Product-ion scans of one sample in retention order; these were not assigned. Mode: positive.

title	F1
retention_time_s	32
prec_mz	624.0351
#m/z	intensity
622.031	100
540.007	15
477.991	6
558.017	5
475.994	4
393.970	3

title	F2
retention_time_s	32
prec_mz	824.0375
#m/z	intensity
203.008	100
221.018	22
646.655	10
239.097	8
644.010	8
645.012	8
222.029	8
549.940	8
646.018	7
670.047	7
188.921	7
369.883	7
658.000	6
729.944	6
204.016	6
567.932	6
199.119	6
671.975	6

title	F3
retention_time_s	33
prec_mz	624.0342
#m/z	intensity
622.031	100
540.006	14
477.989	5
558.016	5
393.972	3
455.988	3

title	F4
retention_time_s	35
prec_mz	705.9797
#m/z	intensity
705.982	100
602.022	68
582.013	45
603.035	23
690.012	18
622.033	15
687.996	15
685.978	15
518.028	12
187.086	11
475.883	10
644.000	10
659.992	9
455.980	9
639.969	9
678.105	8
205.013	8
704.013	8

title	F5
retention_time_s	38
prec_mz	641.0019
#m/z	intensity
602.025	100
582.001	45
540.015	27
637.998	27
246.925	26
603.019	25
393.964	24
299.754	22
539.937	22
437.992	21
318.003	19
500.022	17
265.993	17
290.923	17
519.999	17
619.982	17
327.986	16
361.143	16

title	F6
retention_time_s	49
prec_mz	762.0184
#m/z	intensity
695.969	100
677.968	56
602.025	53
721.951	50
739.964	47
705.979	30
713.979	30
678.970	30
719.949	28
540.006	23
722.969	20
455.990	19
675.974	16
296.998	15
603.035	15
520.002	15
482.911	15
331.958	15

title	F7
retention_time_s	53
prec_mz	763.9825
#m/z	intensity
721.952	100
677.964	97
695.976	73
602.022	67
739.964	56
540.002	35
722.963	34
696.973	30
705.985	29
657.943	24
713.981	24
582.024	18
564.031	17
603.020	16
740.991	16
598.014	16
553.951	15
541.015	14

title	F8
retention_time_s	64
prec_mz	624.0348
#m/z	intensity
622.031	100
540.007	13
477.989	5
558.017	5
475.995	3

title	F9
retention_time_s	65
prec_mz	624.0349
#m/z	intensity
622.032	100
540.008	12
477.991	5
558.018	4
393.971	3
475.995	3

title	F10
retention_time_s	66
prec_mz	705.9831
#m/z	intensity
705.979	100
602.025	53
622.041	20
582.017	15
517.996	14
685.980	14
603.026	10
637.969	9
540.006	8
561.997	8
583.022	8
690.009	8
576.088	8
593.987	7
455.999	7
644.010	7
456.974	7
659.960	7

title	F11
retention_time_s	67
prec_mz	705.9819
#m/z	intensity
705.979	100
602.023	59
644.005	13
582.008	12
562.017	11
603.021	11
690.008	10
685.978	8
539.996	7
665.962	6
493.957	5
622.032	5
645.003	5
642.073	4
677.988	4
473.932	4
206.021	4
414.001	4

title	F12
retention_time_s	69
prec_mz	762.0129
#m/z	intensity
695.970	100
739.966	73
677.956	70
602.019	58
722.965	52
721.952	45
696.990	24
540.006	21
519.999	19
477.991	19
573.178	18
386.985	17
740.974	17
502.003	17
603.028	16
540.994	15
657.965	15
143.021	15

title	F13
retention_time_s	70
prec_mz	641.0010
#m/z	intensity
602.025	100
603.032	66
582.017	64
637.973	48
517.994	47
622.030	46
541.986	44
461.356	40
140.014	39
598.967	37
309.997	35
329.009	32
330.997	31
466.784	31
410.868	30
409.909	29
356.205	28
413.996	28

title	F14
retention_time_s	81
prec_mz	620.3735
#m/z	intensity
540.006	100
477.989	37
558.016	32
475.993	27
393.970	23
455.986	22
415.972	15
413.976	14
331.954	13
541.007	12
351.960	10
289.944	7
291.939	7
290.928	6
457.982	6
269.937	6
353.955	5
395.966	5

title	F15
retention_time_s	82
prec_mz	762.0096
#m/z	intensity
721.950	100
695.971	77
739.962	69
677.961	64
602.033	44
675.959	23
477.997	21
713.980	19
589.917	17
331.958	16
582.008	16
722.963	16
589.956	16
485.947	15
617.950	15
679.412	14
737.966	13
719.988	13

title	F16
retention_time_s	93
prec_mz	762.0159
#m/z	intensity
677.962	100
695.971	86
739.968	62
602.017	54
721.957	51
540.002	36
457.981	32
693.969	29
678.979	22
143.066	18
718.971	17
519.991	17
740.956	16
477.989	15
660.043	15
564.046	14
603.035	14
397.045	13

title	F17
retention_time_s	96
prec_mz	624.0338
#m/z	intensity
622.031	100
540.006	13
477.990	5
558.017	5
393.971	4

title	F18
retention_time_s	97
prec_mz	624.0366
#m/z	intensity
622.032	100
540.008	13
477.990	5
558.018	5
475.994	3

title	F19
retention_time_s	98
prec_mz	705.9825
#m/z	intensity
705.985	100
602.023	63
685.970	23
582.014	16
644.009	10
455.976	10
603.032	8
540.013	7
690.005	7
520.004	7
535.061	7
570.938	7
637.961	6
555.966	6
288.918	6
686.971	6
665.966	5
465.132	5

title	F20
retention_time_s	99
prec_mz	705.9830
#m/z	intensity
705.983	100
602.024	78
685.975	18
644.017	17
582.026	15
665.977	10
686.978	9
403.940	8
517.999	8
583.003	8
685.002	7
533.939	7
690.008	7
620.968	7
445.042	7
573.950	7
512.930	6
659.974	6

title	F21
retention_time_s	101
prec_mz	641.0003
#m/z	intensity
602.021	100
582.016	53
562.017	31
352.014	29
511.811	28
595.956	28
449.924	27
474.920	27
517.997	26
183.953	25
252.942	24
603.085	23
492.943	22
622.026	22
620.970	22
640.994	21
377.952	20
456.003	20

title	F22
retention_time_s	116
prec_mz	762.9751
#m/z	intensity
695.972	100
602.023	86
721.950	54
739.960	46
677.958	42
518.011	30
540.004	30
713.968	27
740.973	23
527.920	17
675.962	17
693.949	16
477.993	16
722.955	16
696.969	16
694.997	15
185.958	15
676.961	15

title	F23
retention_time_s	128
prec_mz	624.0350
#m/z	intensity
622.031	100
540.007	14
477.990	5
558.017	4
393.971	3

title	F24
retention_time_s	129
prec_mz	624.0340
#m/z	intensity
622.031	100
540.007	13
477.990	5
558.017	4
475.994	3

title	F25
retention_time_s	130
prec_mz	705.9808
#m/z	intensity
705.979	100
602.024	76
603.017	27
685.978	23
582.017	17
703.991	17
622.028	16
689.995	15
644.021	13
538.013	12
455.992	11
518.000	10
658.008	9
669.984	8
657.959	8
639.974	8
688.018	8
640.193	8

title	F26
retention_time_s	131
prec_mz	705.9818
#m/z	intensity
602.021	100
705.982	88
582.015	28
685.971	28
603.030	26
690.016	19
644.010	14
562.013	13
622.036	12
688.004	11
394.990	9
156.006	9
517.995	9
619.966	8
372.944	7
519.033	7
410.922	7
517.945	7

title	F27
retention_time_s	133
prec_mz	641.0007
#m/z	intensity
602.026	100
562.019	48
603.030	47
538.013	44
518.002	34
582.023	34
501.995	27
288.989	26
622.032	26
620.968	25
455.998	23
167.996	21
535.258	21
599.990	21
206.968	20
415.972	20
442.753	20
309.973	20

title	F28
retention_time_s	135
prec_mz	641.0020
#m/z	intensity
602.022	100
582.011	42
297.983	41
436.003	40
619.967	33
518.005	30
496.952	29
393.972	26
639.001	25
205.964	23
455.983	23
540.009	22
242.962	22
603.018	22
496.065	21
347.990	20
431.196	20
467.465	20

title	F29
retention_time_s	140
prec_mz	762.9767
#m/z	intensity
677.962	100
540.017	65
721.956	64
695.969	58
739.958	45
602.021	31
540.010	30
622.027	21
740.955	20
713.972	20
675.959	18
657.962	18
693.977	18
679.954	18
519.996	17
716.979	16
451.980	16
540.999	16

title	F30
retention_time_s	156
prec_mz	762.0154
#m/z	intensity
677.962	100
695.974	80
739.965	73
678.962	43
602.025	40
722.962	30
693.966	23
696.976	22
513.950	21
420.005	21
721.950	19
254.932	17
477.981	17
740.975	17
520.001	16
455.980	15
541.023	15
564.939	14

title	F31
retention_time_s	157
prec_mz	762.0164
#m/z	intensity
677.957	100
721.955	90
695.973	64
739.961	40
540.008	34
602.027	29
722.968	27
696.976	25
740.961	24
678.039	20
595.895	19
742.964	17
582.021	17
682.992	17
455.987	16
477.988	16
519.047	16
289.937	15

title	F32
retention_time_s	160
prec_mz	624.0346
#m/z	intensity
622.032	100
540.008	11
477.990	5
558.017	4
393.971	3

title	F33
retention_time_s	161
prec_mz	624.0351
#m/z	intensity
622.032	100
540.008	12
477.991	5
558.017	4
393.971	3
475.995	3

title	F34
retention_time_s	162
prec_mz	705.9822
#m/z	intensity
705.983	100
602.026	45
582.015	17
685.971	16
644.007	14
603.021	11
686.707	10
679.000	8
394.971	8
476.975	8
583.049	7
481.358	7
540.004	7
619.975	7
622.032	7
392.818	7
520.018	7
562.019	7

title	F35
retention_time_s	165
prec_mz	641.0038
#m/z	intensity
602.024	100
582.010	24
604.039	14
603.035	14
344.753	12
346.810	12
129.104	11
561.996	11
617.969	11
622.018	10
393.974	10
488.830	10
254.919	9
539.021	9
204.983	9
117.067	8
371.987	8
308.990	8

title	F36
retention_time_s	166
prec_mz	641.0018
#m/z	intensity
602.017	100
561.999	17
603.031	13
540.021	11
582.030	10
500.983	9
517.998	9
152.059	9
315.308	9
601.943	8
473.508	8
344.365	7
393.859	7
523.003	7
455.990	7
205.961	7
375.951	7
509.761	7

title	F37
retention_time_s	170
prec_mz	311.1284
#m/z	intensity
198.043	100
216.054	68
152.036	44
170.049	42
234.064	19
188.059	15
301.108	13
217.056	13
114.088	11
159.064	10
283.132	7
303.101	7
235.069	7
189.057	6
156.893	6
219.112	6
141.055	6
299.101	6

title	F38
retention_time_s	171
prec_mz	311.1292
#m/z	intensity
198.044	100
216.055	92
170.050	59
234.066	39
188.061	37
114.091	28
152.039	25
299.108	19
159.061	16
198.095	15
206.071	12
203.047	11
217.058	10
301.110	10
204.033	8
283.098	8
186.020	8
151.080	8

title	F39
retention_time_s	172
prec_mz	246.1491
#m/z	intensity
151.075	100
170.049	44
136.073	37
152.038	35
142.070	33
188.060	33
160.082	24
133.064	13
206.070	11
199.115	8
114.092	7
189.062	6
190.110	4
96.083	4
153.044	3

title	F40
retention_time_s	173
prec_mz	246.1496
#m/z	intensity
151.075	100
170.049	67
136.074	57
188.060	42
152.039	34
142.070	28
160.081	24
133.066	14
206.070	13
114.091	9
171.052	8
199.114	8
96.082	5
116.037	3

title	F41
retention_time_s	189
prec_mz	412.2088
#m/z	intensity
184.074	100
227.129	16
104.106	16
235.003	13
195.098	11
364.992	11
265.963	11
123.080	11
257.087	11
290.926	11
214.986	10
124.999	10
295.066	10
259.047	10
352.183	10
173.021	10
224.050	10
186.872	9

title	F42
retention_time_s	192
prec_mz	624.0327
#m/z	intensity
622.030	100
540.006	12
477.989	5
558.016	5
475.993	3

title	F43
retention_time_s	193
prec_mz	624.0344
#m/z	intensity
622.031	100
540.007	13
558.016	6
477.989	5
455.987	3
475.994	3

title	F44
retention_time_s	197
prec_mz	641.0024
#m/z	intensity
602.023	100
603.023	34
582.011	29
360.002	16
477.988	16
637.996	14
562.011	13
101.072	12
229.128	12
336.865	12
501.995	12
393.954	12
455.248	11
637.958	11
287.910	11
181.106	11
376.976	11
521.053	11

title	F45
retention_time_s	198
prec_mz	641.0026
#m/z	intensity
602.025	100
603.024	32
582.013	32
540.005	17
518.007	16
562.008	16
519.011	15
637.974	15
144.006	12
587.978	12
603.239	12
187.065	11
269.958	11
413.792	11
622.041	11
482.992	11
289.978	11
418.407	11

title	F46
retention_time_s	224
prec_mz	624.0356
#m/z	intensity
622.031	100
540.007	13
477.990	6
558.018	5
393.971	4
475.995	4
455.987	3
413.977	3

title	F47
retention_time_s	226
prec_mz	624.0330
#m/z	intensity
622.030	100
540.006	14
477.988	6
558.016	5
393.970	4
475.991	3
455.986	3

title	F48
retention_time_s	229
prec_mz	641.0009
#m/z	intensity
602.020	100
582.019	32
603.027	23
539.998	21
395.967	20
538.015	17
184.077	16
445.050	16
517.999	16
183.956	15
470.913	15
631.290	15
137.056	14
245.029	14
308.951	14
329.010	14
619.956	14
350.955	13

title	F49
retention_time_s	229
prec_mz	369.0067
#m/z	intensity
247.936	100
270.977	68
229.922	56
109.102	52
307.993	52
290.007	50
269.937	49
302.157	46
309.000	44
339.232	44
299.988	43
251.037	42
158.925	42
316.004	42
211.088	41
207.096	40
268.928	39
295.144	39

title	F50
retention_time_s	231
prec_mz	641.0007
#m/z	intensity
602.023	100
603.025	26
538.000	22
541.996	21
582.028	20
519.019	19
477.126	17
619.956	16
300.982	16
521.997	16
604.032	15
637.964	15
518.011	14
622.026	14
602.084	14
291.161	14
267.937	13
333.955	13

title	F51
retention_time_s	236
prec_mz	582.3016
#m/z	intensity
184.074	100
124.999	18
418.285	13
333.270	13
196.028	12
152.064	12
176.905	12
582.295	11
175.969	11
291.162	11
296.148	11
125.994	11
295.905	11
184.024	10
205.071	10
301.912	10
304.119	10
430.082	10

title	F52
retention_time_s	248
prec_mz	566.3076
#m/z	intensity
184.074	100
125.000	16
185.078	16
566.303	14
254.142	11
123.042	11
132.910	10
218.105	10
381.046	10
498.275	10
499.146	10
265.140	9
350.184	9
369.236	9
351.078	9
406.977	9
455.970	9
161.002	8

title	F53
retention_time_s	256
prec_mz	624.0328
#m/z	intensity
622.029	100
540.005	15
477.989	6
558.016	5
393.969	4
475.993	3
455.988	3

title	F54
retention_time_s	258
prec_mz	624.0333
#m/z	intensity
622.030	100
540.006	13
477.988	6
558.016	5
475.994	3

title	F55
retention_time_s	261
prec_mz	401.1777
#m/z	intensity
115.962	100
373.963	50
117.960	42
116.971	38
98.960	35
159.971	32
393.972	31
395.969	27
287.950	24
351.966	24
229.921	23
397.965	22
232.921	22
269.936	20
288.934	20
329.983	20
275.934	19
133.970	19

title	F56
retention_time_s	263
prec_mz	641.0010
#m/z	intensity
602.022	100
603.030	19
582.015	17
523.449	11
518.007	11
622.027	11
619.971	11
165.954	11
371.977	11
361.007	10
393.965	10
368.953	9
162.008	9
553.267	9
331.965	9
422.197	9
435.982	9
188.100	9

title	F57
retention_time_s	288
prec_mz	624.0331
#m/z	intensity
622.030	100
540.005	13
477.989	5
558.016	4
393.970	4
475.994	3

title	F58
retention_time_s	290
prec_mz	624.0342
#m/z	intensity
622.031	100
540.006	12
477.990	5
558.016	4
393.971	3
455.988	3

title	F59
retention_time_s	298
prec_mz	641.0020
#m/z	intensity
602.018	100
173.008	19
603.033	19
425.003	15
171.105	15
510.989	15
395.019	13
393.974	13
461.131	13
538.004	13
575.130	12
453.072	12
176.034	12
211.160	11
416.934	11
478.994	11
163.029	11
582.024	11

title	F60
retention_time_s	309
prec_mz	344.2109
#m/z	intensity
344.213	100
328.182	29
241.083	15
121.013	13
329.185	10
120.084	10
331.216	9
222.117	9
268.919	9
195.103	9
195.073	9
240.966	9
299.142	9
247.096	8
290.184	8
320.953	8
180.940	7
113.082	7

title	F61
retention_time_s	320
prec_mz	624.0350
#m/z	intensity
622.031	100
540.008	13
477.989	6
558.016	5
475.995	4
393.971	3

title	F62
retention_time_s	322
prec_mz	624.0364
#m/z	intensity
622.033	100
540.009	14
477.992	6
558.019	5
393.972	4
475.995	3
455.989	3

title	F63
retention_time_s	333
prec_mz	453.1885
#m/z	intensity
453.189	100
219.174	16
319.115	15
301.155	11
133.064	9
271.001	8
176.989	8
121.105	7
208.069	7
220.174	7
250.020	7
273.902	7
245.045	6
195.107	6
303.128	6
228.974	6
313.103	6
210.014	6

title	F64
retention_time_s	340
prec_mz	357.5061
#m/z	intensity
342.197	100
343.204	37
133.066	27
295.880	27
284.862	24
344.213	23
319.204	23
137.103	22
187.092	21
246.139	21
211.013	20
299.141	20
219.105	20
231.069	20
241.933	20
323.224	20
157.928	19
222.940	19

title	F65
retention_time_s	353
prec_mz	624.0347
#m/z	intensity
622.030	100
540.006	13
477.989	5
558.015	4
393.971	4
475.992	4
455.987	3

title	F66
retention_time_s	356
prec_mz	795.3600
#m/z	intensity
409.173	100
410.174	45
622.011	18
209.086	17
453.186	14
437.194	14
711.935	12
471.015	12
698.511	12
135.115	11
482.012	11
298.054	11
438.195	11
123.082	11
622.042	10
385.331	10
300.975	10
346.017	10

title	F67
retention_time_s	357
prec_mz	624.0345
#m/z	intensity
622.030	100
540.007	15
477.989	5
558.017	4
475.993	4
393.970	3

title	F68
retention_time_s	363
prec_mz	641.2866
#m/z	intensity
300.112	100
233.075	79
437.197	70
367.149	70
166.039	69
119.084	69
175.043	48
602.027	38
242.082	35
236.087	27
434.688	26
234.083	26
144.024	25
169.051	24
278.099	23
453.157	21
220.070	19
257.032	18

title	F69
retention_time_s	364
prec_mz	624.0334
#m/z	intensity
622.030	100
540.006	13
477.989	6
558.016	5
475.994	4
393.972	4
455.987	3

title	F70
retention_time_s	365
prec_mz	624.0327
#m/z	intensity
622.029	100
540.005	14
477.989	7
558.016	5
393.969	4
624.033	3

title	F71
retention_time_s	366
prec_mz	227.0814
#m/z	intensity
217.118	100
97.992	89
149.095	56
116.966	43
159.083	41
117.074	40
185.994	39
107.083	37
156.972	36
114.032	35
118.969	35
112.912	34
186.081	34
190.096	34
213.058	34
145.071	33
222.123	33
225.073	32

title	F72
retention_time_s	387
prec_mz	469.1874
#m/z	intensity
469.188	100
163.151	14
232.825	13
331.956	12
290.076	12
324.335	12
310.136	11
176.934	10
181.085	10
273.083	10
179.047	10
228.105	9
271.038	9
396.147	9
133.062	9
360.247	9
378.759	9
454.154	9

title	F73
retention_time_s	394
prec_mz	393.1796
#m/z	intensity
393.180	100
269.937	11
306.999	11
355.949	10
229.922	8
287.942	8
279.154	8
124.972	8
228.926	8
213.064	8
247.929	8
371.969	8
100.978	7
243.949	7
333.953	7
219.964	7
251.006	7
301.884	7

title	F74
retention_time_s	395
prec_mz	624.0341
#m/z	intensity
622.030	100
540.006	13
477.988	7
558.016	5
393.971	4
475.994	4
455.988	3

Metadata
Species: Homo sapiens
Instrument: maXis
Study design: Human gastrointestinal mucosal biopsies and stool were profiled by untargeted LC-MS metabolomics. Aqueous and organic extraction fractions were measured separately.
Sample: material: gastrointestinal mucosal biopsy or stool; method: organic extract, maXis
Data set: Human dataset
MassIVE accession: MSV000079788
